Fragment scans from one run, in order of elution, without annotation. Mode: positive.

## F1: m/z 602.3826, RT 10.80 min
179.072	216
207.064	435
225.076	999
226.951	332
362.929	178
411.275	162
433.256	221
490.313	200
545.380	242
600.419	261

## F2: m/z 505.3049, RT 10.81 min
184.890	999
185.889	591
226.953	856
256.278	520
320.868	754
495.890	561
502.348	591
502.501	958
503.285	550
503.499	693

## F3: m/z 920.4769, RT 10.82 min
158.966	490
226.951	999
294.943	379
306.889	379
362.927	465
430.916	652
438.505	440
466.216	348
495.571	323
789.994	701

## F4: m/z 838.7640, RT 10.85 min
158.964	259
226.848	89
226.953	999
362.925	204
401.209	93
430.909	215
494.561	125
566.887	254
634.875	288
702.865	316

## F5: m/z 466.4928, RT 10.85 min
158.963	292
248.902	268
252.257	292
284.811	311
332.125	250
381.333	268
463.382	244
464.213	323
464.515	999
464.569	244

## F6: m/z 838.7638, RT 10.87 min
158.966	241
226.952	999
362.929	254
430.913	314
498.899	198
566.885	281
567.899	277
634.880	392
702.871	490
704.865	149

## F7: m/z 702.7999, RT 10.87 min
158.964	309
226.951	402
228.948	121
362.924	219
430.914	999
494.566	103
498.900	213
566.890	157
699.496	106
700.474	106

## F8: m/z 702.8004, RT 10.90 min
158.965	368
226.953	892
320.153	142
362.924	357
430.914	999
431.912	163
498.902	278
566.887	194
640.456	125
700.470	579

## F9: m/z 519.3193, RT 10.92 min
226.956	259
268.295	125
270.314	999
271.319	148
296.121	125
349.737	141
407.238	148
408.240	122
516.547	129
517.365	291

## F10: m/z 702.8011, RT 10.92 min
158.962	270
226.952	737
302.137	165
320.147	243
362.924	169
430.917	600
498.899	199
528.329	249
589.359	159
700.472	999

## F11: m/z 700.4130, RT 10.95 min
158.965	522
226.953	999
274.140	293
320.150	398
362.926	656
430.914	725
498.903	366
529.343	256
640.441	730
641.460	430

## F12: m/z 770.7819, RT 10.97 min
158.967	255
226.950	999
294.936	117
362.924	150
388.250	88
430.916	288
498.905	284
566.889	170
634.882	208
700.480	97

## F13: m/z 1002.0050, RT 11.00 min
158.965	167
226.954	259
294.941	148
495.567	236
522.597	999
522.664	158
523.601	461
524.601	138
566.889	117
804.924	150

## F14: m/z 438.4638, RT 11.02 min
102.092	357
124.924	344
174.940	298
199.064	318
216.923	337
309.160	298
343.132	324
365.838	318
371.161	999
385.366	311

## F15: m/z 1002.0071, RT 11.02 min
226.952	565
294.942	171
362.924	241
369.172	124
430.920	130
522.597	999
523.602	751
524.600	151
770.883	122
999.626	138

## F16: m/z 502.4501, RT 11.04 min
91.983	356
158.963	605
184.891	630
226.953	999
252.877	407
284.791	331
320.861	624
388.852	413
477.220	375
500.518	541

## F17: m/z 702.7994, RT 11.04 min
158.965	333
226.951	999
362.928	429
363.923	144
376.175	132
430.914	622
498.903	514
566.890	147
640.449	166
700.472	925

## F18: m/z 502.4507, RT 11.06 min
184.888	290
226.954	513
227.956	302
296.871	185
301.182	192
362.925	290
388.858	351
466.303	189
499.563	211
500.518	999

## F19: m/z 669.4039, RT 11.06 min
158.963	386
226.953	999
362.921	813
430.908	724
498.906	475
502.507	240
528.748	218
558.545	298
634.870	249
667.541	213

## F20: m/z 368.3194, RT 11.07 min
215.085	127
252.876	209
282.314	999
283.318	416
301.176	237
308.332	223
309.334	204
326.340	783
327.343	212
329.252	134

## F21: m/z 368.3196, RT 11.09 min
184.884	81
280.309	55
282.317	999
283.318	210
284.323	104
301.175	57
308.333	164
326.340	678
327.345	225
328.340	57

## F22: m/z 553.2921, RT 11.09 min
158.963	60
311.297	41
352.900	57
441.214	190
442.221	50
497.279	999
498.280	457
499.282	41
550.627	111
551.626	71

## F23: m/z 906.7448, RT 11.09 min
158.962	475
226.952	999
294.936	180
362.926	421
430.910	193
498.901	255
566.889	247
634.871	230
702.863	151
770.843	375

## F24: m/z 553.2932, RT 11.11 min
298.270	100
298.341	86
312.028	103
497.278	999
498.282	451
550.533	106
550.621	250
551.051	106
551.356	128
551.631	237

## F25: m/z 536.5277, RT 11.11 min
221.142	617
226.949	999
254.286	704
284.297	752
285.297	913
343.366	654
469.341	827
522.602	629
534.346	913
534.550	642

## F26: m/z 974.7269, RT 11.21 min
226.954	679
362.924	320
430.911	420
438.509	173
494.565	999
495.570	365
498.899	161
702.861	236
770.851	181
838.839	245

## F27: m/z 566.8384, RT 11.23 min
158.963	267
226.952	999
254.282	123
294.940	219
362.926	733
421.851	89
425.812	87
430.912	348
523.021	116
564.593	182

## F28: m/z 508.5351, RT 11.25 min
135.058	448
226.953	504
256.258	592
371.163	847
435.018	471
469.328	592
500.274	432
505.546	999
506.526	479
506.574	863

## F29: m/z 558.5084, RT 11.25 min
149.025	550
158.966	669
352.895	999
420.901	532
430.927	568
516.513	605
548.270	550
555.337	504
555.572	706
555.842	523

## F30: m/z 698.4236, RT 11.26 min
214.155	99
226.952	999
282.983	91
294.939	132
302.122	94
311.293	106
362.926	192
430.913	522
498.907	135
566.889	255

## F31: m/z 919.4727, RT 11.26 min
226.952	999
311.923	297
362.919	327
438.504	443
523.596	302
702.860	443
787.839	292
789.999	375
832.547	370
901.534	297

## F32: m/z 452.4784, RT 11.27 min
180.984	871
187.039	853
201.014	871
256.289	889
287.102	908
317.922	853
384.975	835
427.209	999
431.262	853
450.265	980

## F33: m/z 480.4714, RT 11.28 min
49.924	251
84.005	262
102.092	251
158.965	299
212.107	289
228.264	262
242.294	251
256.268	999
477.485	337
478.230	470

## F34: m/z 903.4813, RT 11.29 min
158.963	243
226.952	999
362.927	538
430.915	261
566.880	152
634.878	206
770.851	216
885.551	317
886.543	241
887.558	148

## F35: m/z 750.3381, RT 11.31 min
158.967	148
226.949	229
430.909	158
693.350	135
709.375	999
710.379	252
711.374	457
746.849	385
747.601	130
747.846	309

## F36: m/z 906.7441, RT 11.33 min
226.951	999
362.924	220
430.914	156
634.877	234
702.860	163
825.529	188
826.527	176
886.557	233
903.555	447
904.565	179

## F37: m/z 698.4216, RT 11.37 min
158.963	625
226.952	999
311.293	215
362.924	726
430.912	949
498.900	511
566.890	686
633.422	241
634.874	344
696.007	342

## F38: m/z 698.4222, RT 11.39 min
158.964	371
226.952	999
294.937	217
312.299	247
362.924	276
430.916	973
498.906	265
566.886	658
696.496	252
698.418	260

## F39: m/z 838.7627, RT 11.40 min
158.967	119
226.951	999
227.955	147
362.927	245
430.911	291
539.916	65
566.893	211
634.884	110
702.869	170
836.611	66

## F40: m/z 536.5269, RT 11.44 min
102.094	222
226.951	395
282.315	335
284.294	999
285.295	230
291.163	213
427.029	243
471.829	222
534.392	252
534.550	430

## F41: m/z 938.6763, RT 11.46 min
158.964	144
226.950	999
362.930	156
430.914	400
494.566	160
503.242	164
504.260	160
634.876	232
702.851	123
935.552	293

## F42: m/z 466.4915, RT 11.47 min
158.963	263
226.954	331
242.255	263
242.283	527
291.153	257
298.307	306
426.146	331
452.854	276
464.317	263
464.515	999

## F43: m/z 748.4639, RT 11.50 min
158.962	132
226.952	418
243.172	106
653.320	106
688.515	149
689.515	111
709.379	999
710.388	416
711.376	269
746.846	483

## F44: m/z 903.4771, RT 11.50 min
158.964	216
226.952	999
362.926	407
430.912	374
498.897	220
634.876	218
702.860	289
770.854	364
838.839	175
885.562	258

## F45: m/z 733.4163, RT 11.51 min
207.100	466
226.951	986
261.078	368
279.086	999
362.924	395
430.915	498
494.560	458
498.904	314
673.462	528
730.524	422

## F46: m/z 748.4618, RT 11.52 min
226.954	308
576.374	148
688.509	134
689.506	130
709.379	999
710.383	484
711.377	221
712.374	264
745.544	151
746.846	251

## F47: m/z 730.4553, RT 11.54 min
226.950	473
233.081	221
261.075	252
279.088	999
297.101	257
430.916	272
561.337	343
621.361	277
673.461	470
686.441	224

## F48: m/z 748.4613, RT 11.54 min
158.962	192
226.947	218
379.930	97
688.500	103
695.344	115
709.380	999
710.379	611
711.386	257
712.377	139
746.846	519

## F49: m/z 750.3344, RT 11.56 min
226.951	344
362.928	209
494.562	160
709.377	999
710.377	370
711.380	362
712.380	357
713.391	161
746.852	251
747.853	287

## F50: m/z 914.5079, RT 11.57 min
158.971	270
226.951	497
354.172	247
360.179	270
430.910	235
531.248	270
591.255	999
592.261	400
660.289	300
677.287	300

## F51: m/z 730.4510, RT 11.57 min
226.953	387
279.090	999
450.216	257
618.398	243
673.470	337
674.461	225
685.438	298
686.434	509
728.009	247
728.509	289

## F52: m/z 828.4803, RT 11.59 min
158.958	280
216.926	346
226.953	999
269.074	306
362.924	556
566.905	285
694.832	387
825.645	484
825.786	336
826.643	352

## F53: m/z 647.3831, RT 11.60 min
108.083	395
165.057	388
211.060	659
284.293	368
373.042	388
378.900	472
496.186	381
535.320	999
609.508	548
645.496	583

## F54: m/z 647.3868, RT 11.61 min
193.051	451
211.060	632
229.070	376
282.316	492
342.195	362
423.193	339
535.322	999
536.335	339
587.425	344
645.493	418

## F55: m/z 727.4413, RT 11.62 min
216.922	70
226.953	57
248.127	54
294.133	45
297.098	94
320.879	41
477.322	57
685.435	999
686.440	799
687.437	163

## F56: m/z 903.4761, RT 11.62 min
158.965	244
226.952	999
362.926	309
430.915	222
498.899	188
566.891	236
634.875	234
702.864	176
770.846	208
901.569	143

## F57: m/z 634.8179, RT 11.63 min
158.965	614
226.952	999
294.939	118
362.928	959
363.926	149
430.917	288
431.919	162
499.909	117
536.575	136
537.571	98

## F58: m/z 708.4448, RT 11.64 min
158.962	151
226.951	479
362.933	190
439.206	186
495.268	875
496.267	204
551.326	538
607.400	175
663.448	999
664.460	292

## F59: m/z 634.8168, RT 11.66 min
158.965	380
226.952	999
294.942	116
362.922	385
364.939	97
430.913	416
498.895	247
536.577	97
537.576	74
632.458	99

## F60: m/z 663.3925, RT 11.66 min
253.881	274
362.929	494
439.209	677
440.204	192
495.263	999
496.273	268
551.323	178
607.389	392
608.385	206
661.450	327

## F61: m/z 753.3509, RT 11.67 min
158.967	76
226.952	123
685.436	999
686.441	359
687.440	118
695.347	126
709.381	424
710.382	231
711.381	254
712.376	130

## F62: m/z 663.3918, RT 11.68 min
158.963	159
226.950	476
362.929	291
430.917	152
439.204	618
440.210	149
495.267	999
496.272	449
551.332	182
607.389	370

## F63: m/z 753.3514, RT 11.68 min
362.924	66
430.918	65
685.436	999
686.438	673
687.436	158
693.350	65
709.382	269
710.383	175
711.378	252
712.385	160

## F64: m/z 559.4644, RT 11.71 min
130.974	861
158.963	611
226.949	999
491.868	680
493.121	611
514.385	611
516.517	888
556.034	652
556.545	680
557.435	902

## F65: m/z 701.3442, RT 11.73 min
158.965	239
226.952	999
362.926	189
430.914	953
498.900	268
566.889	158
634.875	119
698.487	220
698.991	283
699.489	153

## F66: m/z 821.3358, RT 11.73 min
158.103	79
162.112	175
226.953	186
362.924	96
685.434	999
685.537	79
686.436	598
687.443	201
753.424	86
770.838	96

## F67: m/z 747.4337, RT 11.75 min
233.075	320
251.092	999
269.103	393
575.351	464
685.435	381
687.477	318
709.379	920
710.376	372
744.534	724
745.541	441

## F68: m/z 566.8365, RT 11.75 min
158.964	552
186.234	87
224.111	93
226.951	785
294.940	322
362.927	999
430.913	662
522.557	119
563.349	87
564.605	100

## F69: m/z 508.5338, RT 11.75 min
182.839	611
228.217	611
283.315	626
308.335	760
353.147	611
442.928	880
464.532	746
505.259	746
505.525	999
506.551	939

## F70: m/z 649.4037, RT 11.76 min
195.067	144
213.075	201
226.954	206
282.321	125
362.927	130
478.312	134
535.329	180
537.339	161
589.450	126
647.448	999

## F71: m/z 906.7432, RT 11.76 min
158.966	100
226.952	999
241.172	134
243.120	119
362.926	162
430.909	127
498.904	161
634.878	176
703.866	138
770.853	150

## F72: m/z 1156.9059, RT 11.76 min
96.081	61
158.962	70
226.952	169
330.249	56
362.927	72
494.566	999
495.569	282
498.898	88
685.438	70
694.845	54

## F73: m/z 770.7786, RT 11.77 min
108.082	231
158.965	210
226.952	999
362.927	257
430.915	388
498.904	271
566.893	241
567.901	104
634.876	224
702.867	116

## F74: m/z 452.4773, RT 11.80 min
178.988	547
181.993	821
218.931	629
226.944	999
228.267	602
267.119	561
385.188	766
403.837	766
413.264	780
450.207	643

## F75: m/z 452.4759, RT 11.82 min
202.128	999
235.132	835
318.935	770
331.172	835
362.933	818
385.163	770
385.245	802
397.206	786
413.256	818
424.226	770

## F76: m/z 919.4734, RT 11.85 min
158.965	380
226.953	700
226.985	244
378.894	221
454.948	230
503.241	999
504.249	325
857.627	271
902.544	271
916.629	362

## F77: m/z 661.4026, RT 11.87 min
225.077	346
226.952	623
265.070	298
377.189	653
437.215	627
495.265	467
549.335	999
550.340	446
551.345	363
659.501	307

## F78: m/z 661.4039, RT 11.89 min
179.071	157
197.083	197
207.069	202
225.077	231
265.065	150
377.193	139
437.215	385
549.340	999
550.340	140
601.440	217

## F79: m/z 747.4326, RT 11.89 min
226.952	235
233.081	273
251.091	759
252.098	238
709.377	999
710.381	256
711.385	422
744.537	822
744.832	337
745.541	529

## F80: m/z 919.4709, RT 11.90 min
226.952	999
362.929	204
453.959	249
503.246	724
504.251	417
591.277	188
607.272	268
608.267	252
661.483	207
677.977	191

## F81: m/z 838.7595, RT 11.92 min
158.965	134
226.952	999
227.950	83
272.160	96
300.159	97
362.924	264
430.921	220
566.890	213
634.873	161
702.861	177

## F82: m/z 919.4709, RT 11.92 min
226.952	999
242.918	302
362.931	424
430.911	269
498.905	259
503.245	805
504.247	284
520.255	277
702.844	298
917.554	431

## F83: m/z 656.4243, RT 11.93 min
179.073	252
225.078	999
226.950	313
377.192	250
432.232	363
489.314	392
544.358	326
546.377	381
549.338	447
601.443	479

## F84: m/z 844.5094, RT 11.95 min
226.952	268
318.171	241
346.164	344
403.205	111
498.280	122
670.429	106
732.457	103
782.548	251
783.555	168
842.573	999

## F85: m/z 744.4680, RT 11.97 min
187.076	128
205.084	108
226.953	110
233.082	179
251.092	999
252.094	211
269.099	144
575.362	193
687.473	366
688.504	148

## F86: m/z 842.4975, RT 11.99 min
226.952	999
300.158	327
301.169	205
346.164	318
347.165	167
362.929	150
702.861	206
731.454	150
782.552	376
783.558	151

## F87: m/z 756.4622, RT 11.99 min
226.950	878
320.156	266
644.415	306
686.436	377
687.433	377
696.513	271
697.517	331
711.382	301
712.379	999
753.427	382

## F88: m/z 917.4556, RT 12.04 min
226.953	999
503.242	809
504.247	285
537.248	353
565.242	373
591.268	507
592.281	341
677.285	242
814.540	274
858.522	313

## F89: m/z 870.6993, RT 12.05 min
158.964	216
226.951	999
362.922	660
430.917	321
498.896	138
566.889	315
634.876	162
662.455	164
702.867	203
867.566	157

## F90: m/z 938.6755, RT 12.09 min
158.967	190
226.950	999
277.176	99
430.913	197
566.897	136
634.878	183
702.856	130
828.793	116
878.644	100
935.573	120

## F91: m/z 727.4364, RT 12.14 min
226.956	21
430.914	21
661.460	30
662.467	42
685.434	999
686.440	524
687.440	146
704.456	21

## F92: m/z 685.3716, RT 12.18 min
226.951	999
286.321	265
362.923	435
430.916	345
467.336	275
545.113	250
595.414	300
667.155	270
683.433	275
685.364	295

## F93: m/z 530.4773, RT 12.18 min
158.965	288
226.952	999
227.079	176
265.268	151
322.353	138
362.927	144
393.061	144
528.232	170
528.319	141
528.550	186

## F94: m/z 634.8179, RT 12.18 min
51.966	85
158.965	391
160.969	91
226.952	999
227.950	100
362.928	731
430.914	619
431.910	98
498.901	306
566.905	91

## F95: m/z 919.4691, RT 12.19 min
158.965	293
226.953	999
362.924	546
430.913	309
498.900	249
537.241	261
620.534	233
838.839	253
901.567	321
917.539	453

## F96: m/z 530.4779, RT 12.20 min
90.978	192
158.966	192
210.116	174
226.952	999
281.260	170
363.924	181
430.911	271
460.325	185
527.314	170
528.550	481

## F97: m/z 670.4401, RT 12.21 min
158.966	238
226.952	944
334.120	392
362.923	358
363.017	157
430.913	172
446.253	801
447.255	295
558.379	999
559.381	819

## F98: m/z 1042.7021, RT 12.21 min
226.953	999
294.938	350
362.928	624
430.911	467
494.566	451
522.602	165
702.858	296
770.848	365
838.842	223
906.829	198

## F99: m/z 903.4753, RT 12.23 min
158.964	203
226.952	999
362.927	292
430.913	248
531.235	194
591.260	231
634.874	274
702.859	350
770.850	205
771.856	201

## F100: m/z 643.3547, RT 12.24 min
226.950	258
371.157	183
463.303	296
537.160	136
575.428	999
576.428	455
577.431	172
640.437	289
640.945	275
641.454	269

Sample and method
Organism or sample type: Cyanobacteria
Instrument: maXis
Preparation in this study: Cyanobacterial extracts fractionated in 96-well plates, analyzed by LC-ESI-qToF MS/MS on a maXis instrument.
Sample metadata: method: LC-ESI-qToF MS/MS, maXis
Dataset: Cyanobacteria
